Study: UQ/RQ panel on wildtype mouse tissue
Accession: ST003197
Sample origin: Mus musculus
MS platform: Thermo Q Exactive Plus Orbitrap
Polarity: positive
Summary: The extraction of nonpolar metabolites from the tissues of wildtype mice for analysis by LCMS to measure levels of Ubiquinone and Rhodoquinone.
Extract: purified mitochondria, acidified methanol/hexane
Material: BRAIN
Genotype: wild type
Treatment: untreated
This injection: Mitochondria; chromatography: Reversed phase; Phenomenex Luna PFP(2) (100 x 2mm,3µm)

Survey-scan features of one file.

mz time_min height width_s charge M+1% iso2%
886.553 0.74 5.1e4 1 - - -
818.556 0.74 4.6e4 1 - - -
604.209 0.74 5.7e4 2 - - -
925.519 0.75 1.6e5 3 1 47 34
831.512 0.75 1.4e5 2 - - -
858.524 0.75 1.1e5 4 - - -
889.579 0.75 1.0e5 1 - - -
874.490 0.75 8.1e4 3 1 57 -
776.859 0.75 6.0e4 2 - - -
993.533 0.75 4.9e4 2 - - -
928.578 0.75 4.3e4 7 - - -
619.193 0.75 4.0e4 5 - - -
832.571 0.75 1.2e5 2 - - -
859.532 0.75 9.6e4 3 - - -
926.543 0.75 8.6e4 1 - - -
824.562 0.75 5.5e4 3 - - -
931.563 0.75 3.8e4 4 - - -
828.485 0.75 5.6e4 2 - - -
929.565 0.75 5.5e4 2 - - -
813.547 0.76 6.5e4 5 - - -
848.551 0.76 6.2e4 2 1 50 -
852.495 0.76 5.5e4 3 - - -
903.588 0.76 4.7e4 1 - - -
776.788 0.76 4.3e4 1 - - -
817.530 0.76 8.5e4 3 - - -
958.598 0.76 1.6e5 3 - - -
839.536 0.76 6.8e4 3 - - -
840.548 0.76 6.3e4 4 - - -
860.515 0.76 6.2e4 3 - - -
748.512 0.77 1.4e5 2 - - -
606.298 0.77 1.2e5 2 1 34 -
618.183 0.77 8.4e4 3 - - -
776.855 0.77 6.5e4 2 - - -
731.877 0.77 4.7e4 3 - - -
868.481 0.77 4.3e4 3 - - -
856.563 0.77 4.2e4 4 - - -
601.383 0.78 4.3e4 2 1 39 -
718.427 0.79 5.8e4 3 1 48 -
997.564 0.79 1.4e5 3 1 47 -
749.536 0.79 6.5e4 1 - - -
971.578 0.79 6.4e4 1 - - -
880.570 0.79 5.1e4 4 - - -
731.947 0.79 6.5e4 2 - - -
986.606 0.79 6.0e4 2 - - -
754.928 0.79 4.0e4 1 2 70 -
731.875 0.79 5.0e4 30 - - -
761.883 0.79 3.8e4 3 - - -
738.934 0.79 5.2e4 2 2 75 -
812.605 0.80 1.8e5 5 - - -
884.740 0.80 4.5e4 43 - - -
878.560 0.80 3.7e4 6 - - -
963.620 0.80 7.6e4 2 - - -
647.407 0.80 5.0e4 3 2 63 -
643.400 0.80 4.0e4 3 - - -
757.446 0.80 6.3e4 2 - - -
997.099 0.80 6.1e4 1 - - -
814.682 0.81 1.4e5 9 - - -
763.940 0.81 6.2e4 2 - - -
839.555 0.81 4.6e4 2 - - -
756.949 0.81 7.4e4 2 1 47 -
996.597 0.81 3.7e4 1 - - -
789.444 0.82 4.5e4 2 2 95 -
901.059 0.82 4.5e4 2 - - -
781.950 0.82 8.4e4 2 1 51 -
788.930 0.82 6.5e4 2 1 66 -
782.462 0.82 4.3e4 1 - - -
600.288 0.82 1.8e5 3 - - -
806.964 0.82 5.6e4 2 - - -
614.410 0.83 1.8e5 2 1 34 -
630.250 0.83 7.2e4 4 1 46 -
619.364 0.83 6.9e4 2 - - -
801.691 0.83 4.9e4 4 - - -
668.412 0.83 4.0e4 3 2 79 -
615.281 0.83 4.7e4 3 - - -
858.731 0.83 4.0e4 23 - - -
912.563 0.83 4.0e4 8 - - -
601.287 0.83 9.5e4 2 - - -
625.246 0.83 8.8e4 3 - - -
624.213 0.83 4.2e4 4 - - -
626.234 0.84 3.8e4 3 - - -
821.602 0.84 3.8e4 4 - - -
614.276 0.84 1.3e5 4 - - -
604.246 0.84 7.9e4 4 - - -
986.632 0.84 9.1e4 4 - - -
813.554 0.84 4.8e4 2 - - -
812.603 0.85 1.9e5 5 - - -
840.549 0.85 8.3e4 2 - - -
907.590 0.85 4.3e4 1 - - -
898.726 0.85 3.8e4 11 - - -
765.529 0.86 5.3e4 3 - - -
813.529 0.86 5.9e4 1 - - -
776.321 0.86 4.9e4 7 - - -
830.557 0.86 1.3e5 1 - - -
820.607 0.86 7.9e4 8 - - -
866.461 0.86 4.6e4 4 - - -
601.328 0.87 6.0e4 1 - - -
772.581 0.87 7.1e4 1 - - -
641.430 0.87 6.1e4 2 - - -
821.601 0.87 4.2e4 4 - - -
861.523 0.87 3.8e4 5 - - -
721.559 0.87 1.3e5 96 - - -
645.381 0.87 6.8e4 2 1 54 -
765.520 0.87 6.1e4 8 - - -
818.584 0.87 4.9e4 9 - - -
640.425 0.88 1.6e5 2 - - -
830.580 0.88 1.5e5 5 1 56 -
748.535 0.88 1.4e5 1 - - -
882.508 0.88 3.7e4 2 - - -
738.547 0.88 6.5e4 4 - - -
621.302 0.88 5.6e4 26 - - -
928.580 0.88 5.5e4 7 - - -
892.501 0.88 3.8e4 3 - - -
830.559 0.89 1.2e5 39 - - -
855.566 0.89 8.6e4 3 1 85 -
903.574 0.89 5.6e4 2 - - -
626.315 0.89 4.1e4 2 - - -
828.527 0.89 4.0e4 3 - - -
857.533 0.89 3.9e4 2 - - -
688.564 0.89 4.2e4 2 - - -
842.458 0.89 3.8e4 3 - - -
880.518 0.89 4.0e4 2 - - -
773.484 0.89 1.1e5 2 - - -
874.488 0.89 3.8e4 3 - - -
824.607 0.90 4.6e4 2 1 43 -
877.546 0.90 4.4e4 2 - - -
859.522 0.90 9.3e4 4 - - -
882.517 0.90 4.4e4 3 - - -
706.539 0.90 7.7e4 82 - - -
876.560 0.90 7.3e4 11 - - -
975.635 0.90 4.7e4 4 - - -
906.612 0.90 1.9e5 122 - - -
601.340 0.90 9.4e4 5 1 38 -
772.576 0.90 8.0e4 11 - - -
714.543 0.90 3.8e4 8 - - -
842.466 0.90 3.8e4 2 1 68 -
886.561 0.91 8.7e4 11 - - -
813.524 0.91 7.8e4 1 - - -
869.474 0.91 4.4e4 8 - - -
828.529 0.91 3.9e4 2 - - -
850.488 0.91 3.7e4 3 - - -
868.471 0.91 9.0e4 8 - - -
859.540 0.91 8.3e4 1 - - -
801.686 0.91 4.4e4 50 - - -
741.529 0.92 6.2e4 18 - - -
907.607 0.92 6.2e4 5 - - -
880.511 0.92 5.1e4 1 - - -
903.574 0.92 4.2e4 1 - - -
813.539 0.92 8.6e4 1 - - -
907.587 0.92 4.8e4 3 - - -
877.536 0.92 4.2e4 5 - - -
876.559 0.92 8.1e4 5 - - -
831.558 0.92 7.1e4 3 - - -
818.579 0.92 4.7e4 1 - - -
600.501 0.93 3.8e4 11 - - -
748.513 0.93 1.6e5 3 - - -
708.490 0.93 1.2e5 2 1 40 -
802.569 0.93 1.0e5 66 - - -
866.446 0.93 6.7e4 9 - - -
760.871 0.93 4.2e4 1 - - -
860.518 0.93 8.7e4 8 - - -
776.854 0.93 7.3e4 25 - - -
844.483 0.93 3.8e4 2 - - -
776.788 0.93 6.2e4 17 - - -
803.575 0.93 5.4e4 13 - - -
603.294 0.93 4.2e4 9 - - -
859.539 0.94 8.3e4 1 - - -
833.585 0.94 5.3e4 2 - - -
805.563 0.94 5.5e4 10 - - -
942.480 0.94 3.9e4 6 - - -
874.486 0.94 5.0e4 5 - - -
664.462 0.95 1.7e5 3 1 37 -
768.784 0.95 6.1e4 41 - - -
856.562 0.95 5.2e4 1 - - -
892.495 0.95 3.9e4 3 - - -
854.581 0.95 7.5e4 14 - - -
748.513 0.96 1.5e5 3 - - -
961.625 0.96 5.1e4 4 1 53 -
963.638 0.96 4.4e4 2 - - -
928.766 0.96 4.0e4 26 - - -
903.599 0.96 5.1e4 1 - - -
987.638 0.97 9.9e4 3 1 54 -
820.609 0.97 8.1e4 8 - - -
608.260 0.97 6.4e4 1 - - -
760.872 0.97 4.1e4 1 - - -
752.784 0.97 3.7e4 5 - - -
812.602 0.97 1.6e5 8 - - -
608.266 0.97 5.8e4 3 - - -
603.277 0.97 4.0e4 2 - - -
831.579 0.97 7.7e4 3 - - -
907.619 0.97 5.0e4 1 - - -
620.437 0.98 1.9e5 2 1 37 -
821.603 0.98 4.2e4 3 - - -
612.260 0.98 3.8e4 5 1 48 96
602.325 0.98 3.7e4 4 - - -
882.509 0.99 4.2e4 7 - - -
903.573 0.99 4.2e4 5 - - -
881.522 0.99 3.7e4 2 - - -
898.726 0.99 3.8e4 29 - - -
748.534 1.00 1.5e5 3 - - -
831.558 1.00 6.3e4 3 - - -
907.610 1.00 5.4e4 2 - - -
608.259 1.00 4.4e4 2 - - -
818.584 1.01 5.4e4 7 - - -
876.568 1.01 6.3e4 1 - - -
881.506 1.01 3.9e4 1 - - -
859.537 1.01 9.0e4 3 - - -
866.456 1.01 4.8e4 2 - - -
772.581 1.01 6.5e4 2 - - -
869.481 1.01 3.7e4 1 - - -
880.515 1.02 3.9e4 5 - - -
765.530 1.02 5.5e4 1 - - -
608.394 1.02 3.7e4 4 - - -
738.548 1.02 5.9e4 31 - - -
856.563 1.03 5.9e4 2 - - -
861.527 1.03 3.8e4 3 - - -
890.584 1.04 3.8e4 5 - - -
828.518 1.04 4.6e4 3 - - -
688.522 1.04 9.4e4 3 1 34 -
818.590 1.04 6.1e4 7 - - -
856.503 1.04 6.0e4 2 - - -
853.511 1.06 4.3e4 2 - - -
890.453 1.06 4.2e4 3 - - -
844.480 1.06 3.9e4 1 - - -
814.685 1.06 1.0e5 3 - - -
678.478 1.06 4.3e4 4 - - -
876.558 1.06 6.8e4 3 - - -
853.501 1.06 5.3e4 9 - - -
856.481 1.06 5.1e4 3 - - -
874.489 1.06 4.8e4 2 - - -
644.498 1.07 1.3e5 2 1 28 -
831.579 1.07 7.0e4 2 - - -
842.466 1.07 4.9e4 6 - - -
828.529 1.07 4.5e4 1 - - -
877.536 1.07 3.7e4 2 - - -
714.544 1.07 4.5e4 2 - - -
912.561 1.07 3.7e4 12 - - -
833.605 1.08 5.6e4 6 - - -
881.512 1.08 4.1e4 5 - - -
859.539 1.08 9.2e4 3 - - -
765.528 1.08 5.5e4 1 - - -
805.564 1.08 4.8e4 2 - - -
634.450 1.09 5.3e4 4 - - -
907.619 1.09 5.8e4 2 - - -
813.536 1.10 1.1e5 9 - - -
772.576 1.10 8.5e4 4 - - -
866.446 1.10 6.8e4 10 - - -
828.518 1.10 4.4e4 1 - - -
748.535 1.10 1.4e5 2 - - -
928.581 1.10 4.9e4 8 - - -
600.465 1.10 9.3e4 4 - - -
856.505 1.10 5.8e4 1 - - -
603.291 1.10 4.5e4 16 - - -
776.321 1.10 5.2e4 9 - - -
868.465 1.10 7.7e4 1 - - -
941.479 1.10 6.2e4 59 - - -
874.476 1.10 5.4e4 1 - - -
867.462 1.10 3.9e4 5 - - -
831.558 1.11 5.5e4 1 - - -
892.494 1.11 4.1e4 22 - - -
748.514 1.11 1.5e5 4 - - -
764.510 1.11 1.3e5 100 - - -
928.600 1.11 4.8e4 1 - - -
861.522 1.11 4.6e4 4 - - -
846.482 1.11 3.7e4 6 - - -
812.612 1.11 1.3e5 1 - - -
814.683 1.11 1.1e5 1 - - -
842.448 1.11 5.6e4 1 - - -
880.514 1.11 4.6e4 4 - - -
828.531 1.11 4.6e4 2 - - -
742.539 1.12 4.4e4 36 - - -
876.557 1.12 6.6e4 1 - - -
850.486 1.12 4.8e4 10 1 61 -
862.527 1.12 3.9e4 2 - - -
740.523 1.13 1.2e5 68 - - -
859.524 1.13 1.0e5 2 - - -
876.545 1.13 7.0e4 2 - - -
805.561 1.13 5.0e4 3 - - -
814.683 1.13 1.1e5 1 - - -
748.512 1.14 1.4e5 1 - - -
822.503 1.14 5.4e4 5 - - -
803.574 1.14 4.8e4 14 - - -
856.566 1.14 5.9e4 2 - - -
842.465 1.15 5.2e4 3 - - -
748.536 1.15 1.5e5 2 - - -
859.538 1.15 9.4e4 1 - - -
776.793 1.15 4.4e4 1 - - -
692.524 1.15 4.7e4 60 - - -
942.479 1.15 4.3e4 11 - - -
874.480 1.15 5.3e4 11 - - -
869.477 1.15 4.9e4 9 - - -
882.513 1.15 4.8e4 2 - - -
844.480 1.15 3.9e4 1 - - -
856.499 1.16 4.4e4 3 - - -
868.472 1.16 8.2e4 8 - - -
850.489 1.16 5.0e4 2 - - -
853.504 1.16 4.9e4 8 - - -
822.514 1.17 5.0e4 1 - - -
870.471 1.17 3.7e4 2 - - -
876.549 1.17 6.4e4 2 1 54 -
831.560 1.17 5.8e4 4 - - -
867.463 1.17 3.8e4 4 - - -
912.559 1.17 3.7e4 2 - - -
748.513 1.17 1.5e5 2 - - -
880.499 1.17 4.3e4 1 - - -
852.495 1.18 9.8e4 44 - - -
854.583 1.18 6.2e4 10 - - -
741.528 1.18 6.0e4 10 - - -
881.516 1.18 3.7e4 3 - - -
882.496 1.18 3.7e4 1 - - -
815.538 1.18 1.5e5 66 - - -
812.612 1.19 1.3e5 2 - - -
862.529 1.19 3.9e4 2 - - -
876.556 1.19 8.2e4 1 - - -
820.587 1.19 5.5e4 2 1 71 -
907.594 1.19 4.8e4 2 - - -
842.451 1.20 5.1e4 3 - - -
850.494 1.20 5.2e4 2 - - -
752.332 1.20 3.8e4 4 - - -
880.515 1.20 4.2e4 3 - - -
816.542 1.20 1.0e5 99 - - -
765.521 1.20 5.7e4 3 - - -
776.321 1.21 4.7e4 4 - - -
613.546 1.21 4.4e4 14 - - -
882.506 1.21 4.4e4 8 - - -
748.535 1.21 1.4e5 2 - - -
831.578 1.21 6.1e4 2 - - -
821.618 1.21 4.2e4 1 - - -
776.791 1.21 5.0e4 5 - - -
844.479 1.21 4.5e4 3 - - -
928.603 1.22 5.9e4 4 - - -
817.541 1.22 3.7e4 5 - - -
833.583 1.22 5.2e4 4 - - -
828.530 1.22 4.2e4 1 - - -
614.480 1.22 1.4e5 5 - - -
866.448 1.22 5.5e4 2 - - -
878.515 1.22 3.8e4 4 - - -
842.466 1.22 4.3e4 5 - - -
822.501 1.22 4.3e4 3 - - -
772.575 1.23 8.5e4 17 - - -
869.478 1.23 4.2e4 4 - - -
748.514 1.23 1.4e5 1 - - -
820.588 1.23 5.9e4 2 - - -
615.484 1.23 5.0e4 3 - - -
813.693 1.24 1.9e5 2 - - -
658.510 1.24 6.3e4 5 - - -
911.558 1.24 7.9e4 20 - - -
854.563 1.24 3.9e4 2 - - -
876.551 1.24 5.8e4 1 - - -
877.535 1.24 4.1e4 3 - - -
880.496 1.25 4.4e4 1 - - -
860.515 1.25 1.0e5 12 - - -
831.558 1.25 4.7e4 2 - - -
610.415 1.25 4.5e4 4 - - -
767.545 1.25 1.2e5 107 - - -
881.516 1.25 4.3e4 2 - - -
637.552 1.25 1.1e5 90 1 50 -
907.592 1.25 5.2e4 2 - - -
942.478 1.25 4.3e4 24 1 63 63
855.566 1.25 3.8e4 4 - - -
748.534 1.26 1.3e5 3 - - -
826.483 1.26 3.8e4 12 - - -
820.609 1.26 6.6e4 1 - - -
866.445 1.26 5.0e4 1 - - -
874.484 1.26 5.2e4 6 - - -
911.562 1.26 6.0e4 1 - - -
765.519 1.27 6.3e4 33 - - -
748.513 1.27 1.4e5 2 - - -
752.332 1.27 4.3e4 3 - - -
822.518 1.27 5.9e4 4 - - -
850.479 1.27 4.4e4 1 - - -
908.535 1.27 3.9e4 1 - - -
776.321 1.27 3.7e4 1 - - -
814.685 1.28 1.2e5 5 - - -
911.552 1.28 6.2e4 1 - - -
820.589 1.28 5.3e4 2 - - -
828.519 1.28 4.8e4 2 - - -
741.534 1.28 4.4e4 1 - - -
877.526 1.28 4.0e4 1 - - -
907.596 1.28 4.5e4 2 - - -
866.463 1.28 4.1e4 2 - - -
831.577 1.29 5.8e4 2 - - -
861.521 1.29 4.9e4 14 - - -
828.532 1.29 4.6e4 3 - - -
928.607 1.29 5.0e4 1 - - -
880.515 1.29 4.0e4 2 - - -
833.585 1.29 4.5e4 2 - - -
814.688 1.30 1.2e5 42 - - -
832.241 1.30 4.6e4 54 - - -
890.594 1.30 4.2e4 1 - - -
776.321 1.30 4.1e4 1 - - -
805.566 1.30 5.4e4 5 - - -
868.472 1.30 7.2e4 15 - - -
831.559 1.30 6.0e4 2 - - -
859.522 1.31 1.0e5 10 - - -
820.590 1.31 5.7e4 2 - - -
844.483 1.31 4.2e4 2 - - -
676.527 1.31 1.1e5 85 - - -
856.568 1.31 8.0e4 5 - - -
828.515 1.31 4.5e4 3 - - -
803.573 1.31 5.3e4 6 - - -
